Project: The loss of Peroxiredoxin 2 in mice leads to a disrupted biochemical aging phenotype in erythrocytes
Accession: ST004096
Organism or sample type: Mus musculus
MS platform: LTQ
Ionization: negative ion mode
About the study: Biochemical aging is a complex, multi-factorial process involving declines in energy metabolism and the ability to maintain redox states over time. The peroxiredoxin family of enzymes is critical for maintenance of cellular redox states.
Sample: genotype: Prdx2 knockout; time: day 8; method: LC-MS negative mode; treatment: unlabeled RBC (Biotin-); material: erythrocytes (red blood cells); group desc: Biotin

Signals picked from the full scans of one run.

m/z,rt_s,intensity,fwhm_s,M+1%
338.5,56,1.5e3,4,28
543.7,56,2.7e3,7,35
410.1,56,9.6e2,3,-
347.8,57,2.5e3,5,25
363.9,57,2.3e3,4,-
235.0,57,1.5e3,3,-
263.2,57,1.1e4,2,-
247.9,57,4.1e3,2,-
202.0,57,3.5e3,3,-
466.7,57,2.3e3,2,24
242.2,57,1.4e3,7,-
485.1,57,1.3e3,3,-
536.1,58,2.4e3,4,-
482.3,58,1.1e3,3,-
234.4,58,1.1e3,3,-
224.1,59,1.8e3,3,-
134.3,59,4.9e3,7,-
487.1,59,9.3e2,2,34
804.1,60,1.3e3,3,22
250.2,60,1.1e3,3,-
329.7,60,1.0e3,1,-
127.1,61,8.2e3,5,-
156.2,61,2.0e3,13,-
206.2,61,1.3e3,9,-
311.3,61,9.3e2,9,-
319.8,63,9.4e3,2,-
200.2,63,3.0e3,6,-
321.1,63,1.4e3,3,-
416.9,63,9.5e2,9,-
201.1,64,4.3e3,5,-
301.0,64,1.2e3,3,-
344.4,64,1.1e3,7,-
364.1,64,1.6e3,4,37
326.6,64,9.6e2,4,-
259.1,65,1.2e3,5,-
224.1,65,2.7e3,2,-
434.1,65,2.6e3,4,-
364.2,65,1.4e3,5,-
212.2,66,5.8e3,5,-
239.1,66,1.5e3,3,-
